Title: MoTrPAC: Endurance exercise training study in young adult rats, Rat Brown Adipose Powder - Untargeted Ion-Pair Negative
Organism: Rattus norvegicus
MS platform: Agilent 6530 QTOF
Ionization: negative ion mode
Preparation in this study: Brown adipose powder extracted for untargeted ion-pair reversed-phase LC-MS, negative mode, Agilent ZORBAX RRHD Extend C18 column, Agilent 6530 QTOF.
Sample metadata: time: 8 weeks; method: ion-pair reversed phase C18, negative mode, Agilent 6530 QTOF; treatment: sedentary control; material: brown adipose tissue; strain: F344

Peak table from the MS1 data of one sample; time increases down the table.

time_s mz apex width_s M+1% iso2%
341 417.948 1.0e4 7 16 -
341 303.953 7.4e3 11 31 20
341 481.947 4.5e3 8 - -
341 342.925 3.7e3 8 - -
341 85.030 2.7e3 5 - -
341 255.012 2.5e3 6 - -
341 251.017 2.5e3 6 - -
341 124.008 2.5e3 11 - -
341 434.985 2.2e3 12 - -
341 433.963 2.2e3 7 - -
342 449.974 8.6e3 6 - -
342 595.939 7.9e3 6 41 -
342 363.974 7.3e3 10 18 -
342 369.008 6.1e3 7 - -
342 689.017 5.2e3 6 54 -
342 175.025 4.7e3 6 - -
342 100.934 4.7e3 12 - -
342 145.014 4.6e3 7 - -
342 384.974 4.5e3 6 - -
342 365.036 4.3e3 6 - -
342 308.988 4.0e3 7 - -
342 402.946 3.8e3 7 - -
342 331.000 3.4e3 10 - -
342 444.994 3.1e3 7 - -
342 270.978 3.1e3 9 - -
342 451.009 2.9e3 7 - -
342 424.928 2.5e3 8 - -
342 290.946 2.3e3 22 - -
342 189.004 2.2e3 6 - -
343 132.924 8.5e3 15 16 -
343 382.031 8.4e3 8 28 41
343 380.030 8.3e3 6 - -
343 141.017 6.6e3 15 - -
343 57.036 5.8e3 5 - -
343 399.940 5.5e3 8 - -
343 498.021 5.2e3 6 - -
343 111.009 4.7e3 7 - -
343 115.921 4.5e3 13 - -
343 475.010 4.5e3 7 30 -
343 499.951 3.9e3 6 - -
343 593.030 3.7e3 6 - -
343 593.948 3.7e3 9 47 -
343 525.044 3.6e3 6 - -
343 589.106 3.6e3 6 - -
343 366.016 3.5e3 6 - -
343 575.021 3.5e3 7 - -
343 317.969 3.3e3 12 - -
343 521.046 3.3e3 7 - -
343 181.012 3.2e3 7 - -
343 312.096 3.1e3 6 - -
343 669.015 3.1e3 6 - -
343 397.032 2.8e3 6 - -
343 413.002 2.8e3 11 - -
343 349.015 2.7e3 6 - -
343 523.030 2.6e3 3 - -
343 526.994 2.6e3 7 - -
343 516.007 2.2e3 4 - -
343 563.947 2.2e3 11 - -
344 496.025 9.1e3 8 - -
344 130.945 8.9e3 20 - -
344 302.066 4.3e3 6 - -
344 521.962 2.8e3 6 42 -
344 575.938 2.6e3 11 - -
344 479.953 2.6e3 7 - -
344 464.033 2.4e3 7 - -
344 554.984 2.1e3 11 57 -
345 399.028 4.0e3 8 - -
345 352.980 3.1e3 10 - -
345 479.913 2.8e3 17 - -
345 370.953 2.3e3 10 - -
348 422.998 2.2e3 6 - -
349 365.920 6.0e3 10 21 36
349 263.994 3.0e3 14 - -
349 211.960 2.5e3 9 - -
352 103.921 2.4e3 31 - -
352 321.964 2.1e3 7 - -
353 234.977 6.7e3 10 - -
353 119.036 3.4e3 10 - -
354 102.977 8.1e3 8 - -
354 403.033 3.4e3 4 - -
354 455.082 2.7e3 5 - -
355 308.100 6.7e3 7 14 -
355 554.150 6.0e3 4 - -
355 437.070 4.3e3 5 - -
355 185.014 3.1e3 4 - -
355 591.179 2.3e3 5 - -
356 209.032 9.3e3 8 10 -
356 447.960 8.8e3 3 - -
356 437.975 5.8e3 3 - -
356 419.965 5.5e3 3 - -
356 196.896 4.1e3 10 - -
356 57.037 4.1e3 6 - -
356 560.957 3.8e3 5 - -
356 401.058 2.8e3 10 - -
356 228.946 2.3e3 8 - -
356 383.047 2.3e3 7 - -
356 391.971 2.2e3 6 - -
356 365.003 2.1e3 3 - -
357 888.631 9.6e3 3 - -
357 316.036 9.6e3 5 12 -
357 147.031 9.0e3 6 13 -
357 163.026 9.0e3 5 - -
357 129.021 8.2e3 5 - -
357 759.726 6.7e3 3 - -
357 87.010 6.2e3 6 - -
357 857.700 5.5e3 5 - -
357 396.002 4.2e3 3 - -
357 302.056 3.7e3 4 - -
357 103.005 3.2e3 6 - -
357 296.009 3.0e3 5 - -
357 800.003 2.6e3 8 - -
357 971.641 2.2e3 3 - -
358 488.878 7.6e3 6 - -
358 680.045 7.0e3 5 - -
358 446.821 6.1e3 6 - -
358 716.138 4.8e3 4 - -
358 101.026 4.4e3 5 - -
358 586.855 3.8e3 5 - -
358 510.861 3.6e3 6 - -
358 642.775 2.8e3 6 - -
358 448.817 2.8e3 6 - -
358 285.023 2.7e3 5 - -
358 288.998 2.6e3 5 - -
359 216.929 1.0e4 9 - -
359 618.161 7.3e3 5 - -
359 544.797 4.7e3 6 - -
359 728.795 3.6e3 6 - -
359 198.919 3.4e3 10 - -
359 860.710 2.3e3 6 - -
361 630.818 1.1e4 7 - -
361 428.848 7.9e3 10 - -
361 842.736 6.0e3 8 - -
361 388.067 5.7e3 4 - -
361 762.733 4.8e3 6 - -
361 882.690 3.7e3 6 - -
361 322.827 3.1e3 4 - -
361 346.296 3.0e3 5 - -
361 664.755 2.6e3 9 - -
361 764.729 2.4e3 8 - -
361 956.680 2.1e3 7 - -
362 290.088 3.0e3 5 - -
362 848.754 2.9e3 6 - -
363 646.783 7.5e3 8 - -
363 434.865 6.6e3 10 - -
363 652.799 6.6e3 7 - -
363 750.777 6.0e3 6 - -
363 864.720 5.3e3 7 - -
363 962.697 3.8e3 6 - -
363 336.888 3.3e3 10 - -
363 766.743 2.7e3 10 - -
363 984.676 2.1e3 4 - -
364 132.901 8.5e3 15 - -
364 456.011 8.0e3 14 37 74
364 548.806 3.4e3 10 - -
364 611.145 2.6e3 27 - -
364 668.767 2.3e3 8 - -
364 554.823 2.1e3 12 - -
365 399.949 9.9e3 13 43 84
365 137.892 7.5e3 14 - -
365 957.970 5.2e3 16 21 -
365 99.926 3.4e3 14 - -
365 450.830 2.8e3 9 - -
365 570.788 2.1e3 5 - -
367 72.944 6.7e3 18 - -
367 270.797 2.5e3 13 - -
369 956.974 3.6e3 16 - -
371 436.944 4.0e3 14 37 -
371 155.866 3.3e3 16 - -
372 153.869 5.0e3 14 - -
374 438.941 3.6e3 11 - -
376 476.958 2.4e3 10 - -
377 356.998 3.4e3 9 - -
378 378.982 3.4e3 9 - -
378 381.011 3.4e3 5 - -
378 374.992 2.1e3 7 - -
379 96.970 4.9e3 6 - -
379 299.006 4.7e3 5 - -
379 116.929 4.5e3 5 - -
379 59.015 4.3e3 6 - -
379 316.980 4.1e3 7 - -
379 341.025 3.3e3 5 - -
379 141.017 3.0e3 5 - -
379 78.960 2.4e3 6 - -
379 346.297 2.2e3 7 - -
380 329.017 3.2e3 3 - -
380 639.012 2.7e3 9 20 -
381 519.052 9.8e3 9 18 12
381 477.035 3.1e3 8 - -
381 541.035 3.0e3 9 - -
384 1010.028 7.9e3 7 24 6
384 310.046 3.3e3 8 - -
385 425.066 4.4e3 8 - -
386 128.036 6.1e3 6 - -
386 406.318 4.0e3 8 - -
386 437.022 3.8e3 4 23 31
386 325.008 2.9e3 9 - -
386 422.059 2.8e3 8 - -
386 316.062 2.6e3 6 - -
387 277.024 9.9e3 7 - -
387 389.038 8.0e3 6 14 -
387 346.991 6.4e3 5 20 -
387 531.063 4.9e3 7 - -
387 501.051 4.3e3 5 21 -
387 240.049 3.6e3 5 - -
387 204.048 3.1e3 10 - -
387 471.040 2.7e3 5 - -
387 283.041 2.5e3 6 - -
387 549.035 2.3e3 4 - -
387 395.055 2.3e3 5 - -
387 458.061 2.2e3 4 - -
388 247.014 9.2e3 9 10 -
388 359.028 7.0e3 6 - -
388 314.981 5.2e3 8 - -
388 171.028 5.0e3 15 - -
388 426.994 4.9e3 6 - -
388 441.030 3.8e3 7 - -
388 320.997 3.8e3 6 - -
388 208.983 3.5e3 7 - -
388 336.964 3.4e3 7 - -
388 459.004 3.3e3 9 - -
388 428.996 2.4e3 4 - -
388 365.044 2.3e3 6 - -
388 433.011 2.3e3 6 - -
388 444.961 2.2e3 11 - -
388 539.005 2.1e3 9 - -
389 204.965 5.6e3 8 - -
389 418.966 3.2e3 5 - -
389 335.033 3.0e3 12 - -
389 264.903 2.7e3 9 - -
389 338.962 2.3e3 8 - -
389 535.009 2.1e3 26 - -
390 329.017 7.0e3 9 15 -
390 411.020 5.2e3 8 15 -
390 286.969 3.9e3 9 - -
390 368.972 3.2e3 12 - -
391 316.980 6.1e3 19 - -
391 341.023 5.3e3 11 - -
391 453.009 4.4e3 9 - -
391 306.952 4.0e3 9 - -
391 287.051 3.7e3 6 - -
391 476.958 2.7e3 10 - -
391 328.939 2.6e3 7 - -
391 206.961 2.3e3 10 - -
391 312.970 2.2e3 10 - -
391 111.020 2.2e3 5 - -
391 288.964 2.1e3 9 - -
392 229.012 7.5e3 7 - -
392 371.004 3.5e3 9 - -
392 434.948 3.2e3 13 - -
392 474.967 3.1e3 15 - -
392 417.033 2.7e3 13 - -
392 216.854 2.2e3 13 - -
393 340.996 7.0e3 13 - -
393 311.015 4.5e3 7 - -
393 440.953 4.4e3 6 - -
393 388.956 4.0e3 12 - -
393 408.991 3.9e3 6 - -
393 348.971 3.6e3 6 - -
394 276.941 8.0e3 13 - -
394 374.992 5.2e3 17 - -
394 463.012 3.8e3 8 - -
394 318.975 3.3e3 18 - -
394 236.948 2.8e3 7 - -
394 334.978 2.7e3 15 - -
394 194.939 2.4e3 8 - -
394 131.945 2.2e3 13 - -
394 347.009 2.1e3 5 - -
395 200.955 5.1e3 8 - -
395 236.972 5.1e3 21 - -
395 282.958 5.0e3 13 - -
395 445.011 3.6e3 8 - -
395 416.981 3.2e3 12 - -
395 404.969 2.3e3 5 - -
395 258.991 2.1e3 15 - -
396 287.024 3.3e3 7 - -
396 377.055 3.0e3 7 - -
396 555.086 3.0e3 7 - -
396 577.064 2.9e3 4 - -
396 323.002 2.3e3 5 - -
396 553.072 2.2e3 5 - -
397 358.946 7.0e3 15 - -
397 283.069 6.6e3 6 - -
397 385.003 5.9e3 6 - -
397 379.044 5.8e3 8 - -
397 99.926 4.4e3 15 - -
397 305.023 4.2e3 14 - -
397 364.965 4.1e3 9 - -
397 531.092 3.8e3 6 - -
397 347.043 3.2e3 6 - -
397 301.053 3.2e3 9 - -
397 515.105 2.8e3 6 - -
397 473.083 2.7e3 5 - -
397 520.997 2.5e3 7 - -
397 547.056 2.4e3 4 - -
397 193.983 2.4e3 5 - -
398 323.041 7.8e3 6 21 42
398 491.115 6.1e3 5 - -
398 92.928 5.9e3 6 - -
398 505.140 5.6e3 5 - -
398 407.173 5.5e3 6 - -
398 263.037 5.3e3 6 - -
398 421.013 4.8e3 6 - -
398 507.134 4.7e3 4 - -
398 449.091 4.6e3 7 40 -
398 315.096 4.4e3 5 - -
398 383.050 3.9e3 7 - -
398 115.921 3.7e3 16 - -
398 146.983 3.5e3 15 - -
398 94.926 3.3e3 7 - -
398 116.051 3.3e3 5 - -
398 405.043 3.3e3 6 - -
398 543.049 2.8e3 7 - -
398 543.093 2.7e3 5 - -
398 382.994 2.6e3 6 - -
398 456.995 2.5e3 14 - -
398 601.059 2.5e3 4 - -
398 114.935 2.5e3 10 - -
398 409.168 2.4e3 5 - -
398 487.099 2.3e3 4 - -
398 369.082 2.2e3 6 - -
398 611.074 2.2e3 4 - -
398 589.138 2.2e3 5 - -
398 523.112 2.1e3 6 - -
398 321.017 2.1e3 6 - -
399 261.040 7.3e3 5 - -
399 367.089 7.0e3 7 - -
399 525.079 6.7e3 8 - -
399 398.981 6.6e3 16 16 56
399 399.026 5.6e3 7 - -
399 307.068 5.5e3 5 - -
399 461.047 4.8e3 9 - -
399 480.984 4.2e3 13 - -
399 117.929 3.4e3 9 - -
399 587.144 3.3e3 5 - -
399 511.157 3.3e3 5 - -
399 481.030 3.2e3 5 - -
399 485.092 3.1e3 7 - -
399 483.027 3.0e3 7 - -
399 403.022 2.7e3 4 - -
399 391.081 2.5e3 7 - -
399 427.029 2.5e3 7 - -
399 485.017 2.5e3 4 - -
399 649.072 2.4e3 5 - -
399 394.956 2.3e3 9 - -
399 593.160 2.2e3 4 - -
399 451.030 2.1e3 9 - -
400 423.000 9.2e3 15 18 -
400 132.924 5.5e3 14 - -
400 505.001 5.4e3 12 - -
400 498.985 4.8e3 13 - -
400 440.960 4.7e3 9 - -
400 567.067 3.7e3 5 - -
400 225.065 3.5e3 6 - -
400 516.954 3.3e3 13 - -
400 223.021 3.1e3 9 - -
400 503.013 3.0e3 7 - -
400 469.024 2.5e3 6 - -
400 419.029 2.4e3 6 - -
400 368.153 2.1e3 15 - -
401 346.297 5.0e3 17 33 -
401 103.041 3.8e3 6 - -
401 100.934 3.4e3 15 - -
401 392.965 3.3e3 20 - -
401 458.055 2.6e3 4 - -
401 176.988 2.5e3 12 - -
402 356.997 8.0e3 7 - -
402 397.080 5.9e3 4 - -
402 514.983 5.8e3 4 - -
402 457.052 4.8e3 5 - -
402 399.072 3.2e3 5 - -
402 495.047 3.1e3 6 - -
402 283.022 3.1e3 5 - -
402 310.926 2.9e3 6 - -
402 426.025 2.3e3 22 - -
403 274.992 1.0e4 18 - -
403 432.983 7.6e3 4 - -
403 290.966 7.4e3 5 - -
403 866.935 4.6e3 3 - -
403 408.968 4.1e3 11 - -
403 678.957 4.0e3 10 - -
403 294.936 3.2e3 13 - -
403 366.953 3.1e3 7 - -
403 774.975 2.5e3 3 - -
403 468.988 2.5e3 4 - -
403 560.951 2.4e3 20 - -
403 416.944 2.2e3 8 - -
403 1060.933 2.2e3 10 - -
403 470.996 2.2e3 17 - -
403 694.923 2.1e3 5 - -
404 431.037 8.9e3 7 - -
404 656.974 8.6e3 10 14 -
404 1022.984 6.1e3 8 24 -
404 1038.950 4.8e3 9 27 -
404 850.970 4.7e3 10 - -
404 178.885 4.4e3 9 - -
404 650.959 4.3e3 8 - -
404 625.032 3.3e3 9 - -
404 437.056 3.2e3 8 - -
404 447.006 2.9e3 11 - -
404 594.933 2.6e3 7 - -
